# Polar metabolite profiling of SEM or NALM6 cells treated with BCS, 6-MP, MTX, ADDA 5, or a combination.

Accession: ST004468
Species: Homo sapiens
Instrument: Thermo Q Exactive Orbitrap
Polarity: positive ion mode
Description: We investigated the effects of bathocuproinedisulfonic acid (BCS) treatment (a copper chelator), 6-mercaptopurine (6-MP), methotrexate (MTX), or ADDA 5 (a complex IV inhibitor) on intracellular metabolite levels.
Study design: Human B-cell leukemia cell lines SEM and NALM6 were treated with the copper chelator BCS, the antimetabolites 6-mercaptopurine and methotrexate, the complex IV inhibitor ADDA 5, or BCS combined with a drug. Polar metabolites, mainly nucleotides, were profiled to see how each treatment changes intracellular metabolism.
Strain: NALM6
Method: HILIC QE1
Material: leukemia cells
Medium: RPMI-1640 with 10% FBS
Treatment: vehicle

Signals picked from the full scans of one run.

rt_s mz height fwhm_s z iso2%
175 220.071 3.7e5 18 - -
175 423.150 3.7e5 19 - -
175 337.101 2.5e5 29 - -
175 109.076 2.4e5 18 - -
175 386.162 2.4e5 34 - -
175 204.123 2.1e5 22 - -
175 238.089 2.0e5 61 - -
175 255.097 1.9e5 37 - -
175 164.082 1.7e5 21 - -
175 238.118 1.7e5 18 - -
175 184.096 1.6e5 8 - -
175 427.166 1.4e5 13 - -
175 268.081 1.3e5 21 - -
175 142.086 1.1e5 19 - -
177 211.071 6.8e5 16 - -
177 234.133 3.7e5 26 - -
177 281.113 2.6e5 22 - -
177 296.123 2.2e5 22 - -
177 144.065 1.6e5 37 - -
177 87.091 1.5e5 18 - -
177 157.060 1.4e5 10 - -
177 305.037 1.3e5 11 - -
177 182.190 1.3e5 24 - -
178 190.061 2.9e5 11 - -
178 471.035 2.6e5 27 - -
178 152.016 1.8e5 48 - -
178 282.115 1.7e5 50 - -
178 103.086 1.5e5 34 - -
178 263.102 1.0e5 8 - -
180 297.107 7.5e5 27 1 -
180 167.092 7.1e5 14 - -
180 271.092 6.3e5 27 - -
180 491.104 4.8e5 26 - -
180 910.847 4.5e5 11 - -
180 498.879 4.5e5 18 - -
180 79.018 3.0e5 6 - -
180 396.139 3.0e5 21 - -
180 152.082 2.8e5 16 - -
180 659.074 2.7e5 24 - -
180 354.119 2.4e5 33 - -
180 284.124 2.3e5 29 - -
180 239.102 2.2e5 47 - -
180 336.326 2.1e5 18 - -
180 411.097 2.0e5 11 - -
180 631.079 1.9e5 19 - -
180 378.075 1.9e5 27 - -
180 200.055 1.8e5 8 - -
180 905.892 1.8e5 14 - -
180 96.044 1.7e5 8 - -
180 180.113 1.7e5 13 - -
180 200.091 1.6e5 26 - -
180 229.154 1.4e5 14 - -
180 128.107 1.3e5 27 - -
180 244.100 1.1e5 10 - -
182 80.020 6.2e5 11 - -
182 371.108 2.1e5 43 - -
182 309.126 2.0e5 30 - -
182 179.063 1.8e5 378 - -
182 117.102 1.7e5 27 - -
183 482.905 8.0e5 16 - -
183 479.945 6.1e5 37 - -
183 79.023 5.9e5 13 - -
183 257.112 4.6e5 30 - -
183 157.035 4.2e5 8 - -
183 120.065 4.1e5 30 - -
183 120.047 3.8e5 11 - -
183 894.849 2.1e5 16 - -
183 104.070 2.1e5 37 - -
183 484.901 2.1e5 13 - -
183 668.970 1.6e5 11 - -
183 235.069 1.4e5 10 - -
183 79.002 1.4e5 10 - -
183 226.118 1.3e5 24 - -
183 89.071 1.2e5 11 - -
183 310.102 1.1e5 16 - -
185 373.123 7.5e5 16 - -
185 382.070 7.4e5 32 - -
185 240.080 6.3e5 16 - -
185 102.055 5.7e5 13 - -
185 216.086 4.6e5 16 - -
185 192.086 3.2e5 11 - -
185 194.092 3.1e5 42 - -
185 453.161 2.9e5 16 - -
185 253.081 2.8e5 33 - -
185 212.102 2.7e5 32 - -
185 150.055 2.3e5 45 - -
185 184.108 2.0e5 11 - -
185 354.075 2.0e5 24 - -
185 116.070 2.0e5 102 - -
185 188.091 1.7e5 76 - -
185 124.039 1.4e5 38 - -
186 124.049 4.4e5 35 - -
186 257.090 3.4e5 8 - -
186 202.180 2.7e5 25 - -
186 228.232 1.6e5 89 - -
186 150.102 1.3e5 21 - -
186 181.990 1.1e5 13 - -
188 184.084 4.9e5 11 - -
188 124.124 4.6e5 26 - -
188 136.021 2.0e5 110 - -
190 165.066 8.0e5 22 - -
190 133.076 2.8e5 37 - -
190 460.041 2.0e5 17 - -
190 187.071 1.8e5 10 - -
191 269.112 5.0e5 22 - -
191 836.914 1.4e5 14 - -
191 427.166 1.3e5 14 - -
193 396.198 3.9e5 19 - -
193 121.039 2.3e5 27 - -
193 147.076 2.0e5 14 - -
193 98.047 1.9e5 16 - -
193 753.561 1.6e5 11 - -
193 158.081 1.6e5 33 - -
193 431.093 1.6e5 16 - -
193 286.097 1.6e5 11 - -
194 185.158 3.2e5 14 - -
194 240.086 2.9e5 30 - -
194 207.073 2.9e5 11 - -
194 185.075 2.6e5 8 - -
194 268.092 2.5e5 53 - -
194 303.071 2.0e5 14 - -
194 229.118 1.9e5 21 - -
194 211.053 1.6e5 41 - -
196 257.065 6.8e5 24 - -
196 478.953 6.4e5 33 - -
196 257.062 6.4e5 41 - -
196 136.087 6.4e5 30 - -
196 846.904 6.0e5 22 1 30
196 211.088 5.5e5 11 - -
196 474.009 5.4e5 16 - -
196 434.935 5.1e5 62 - -
196 445.945 4.3e5 22 - -
196 119.060 4.2e5 14 - -
196 193.078 4.1e5 13 - -
196 329.097 3.9e5 17 - -
196 246.060 2.8e5 40 - -
196 263.069 2.2e5 10 - -
196 159.157 1.9e5 38 - -
196 199.071 1.7e5 30 - -
196 369.092 1.6e5 29 - -
196 260.084 1.4e5 32 - -
196 209.055 1.3e5 25 - -
196 428.951 1.3e5 16 - -
196 772.619 1.2e5 8 - -
196 257.187 1.1e5 11 - -
196 335.054 1.0e5 22 - -
198 151.086 7.6e5 46 - -
198 185.081 7.3e5 11 - -
198 257.090 5.5e5 19 - -
198 154.073 3.5e5 11 - -
198 185.024 3.5e5 14 - -
198 289.065 3.3e5 16 - -
198 172.060 3.3e5 11 - -
198 257.058 2.9e5 40 - -
198 267.083 2.5e5 40 - -
198 185.108 2.3e5 13 - -
198 311.087 2.3e5 17 - -
198 200.103 2.1e5 13 - -
198 293.076 1.7e5 10 - -
198 194.044 1.5e5 11 - -
198 131.085 1.5e5 41 - -
198 241.118 1.1e5 14 - -
198 209.092 1.1e5 24 - -
198 90.055 1.0e5 14 - -
199 169.060 2.8e5 27 - -
199 242.065 2.5e5 22 - -
199 266.065 2.4e5 29 - -
199 316.041 2.1e5 51 - -
199 166.050 1.8e5 41 - -
199 230.065 1.6e5 43 - -
199 150.127 1.6e5 79 - -
199 113.107 1.5e5 27 - -
199 348.065 1.3e5 13 - -
199 217.081 1.1e5 11 - -
201 153.066 5.6e5 38 - -
201 449.968 5.2e5 14 - -
201 126.055 5.1e5 29 - -
201 215.066 5.1e5 37 - -
201 341.097 4.7e5 45 - -
201 258.073 4.6e5 38 - -
201 214.090 4.3e5 48 - -
201 419.964 3.9e5 62 - -
201 202.071 3.7e5 30 - -
201 179.081 3.7e5 38 - -
201 245.095 3.1e5 37 - -
201 140.070 2.8e5 16 - -
201 381.171 2.7e5 14 - -
201 170.092 2.4e5 17 - -
201 152.016 1.8e5 40 - -
201 87.055 1.7e5 13 - -
201 830.905 1.6e5 16 - -
201 337.048 1.5e5 22 - -
201 842.951 1.5e5 37 - -
201 91.723 1.3e5 57 - -
201 193.158 1.2e5 43 - -
201 184.096 1.2e5 29 - -
201 225.069 1.1e5 16 - -
202 260.112 7.7e5 22 - -
202 152.070 7.6e5 16 - -
202 115.039 6.4e5 18 - -
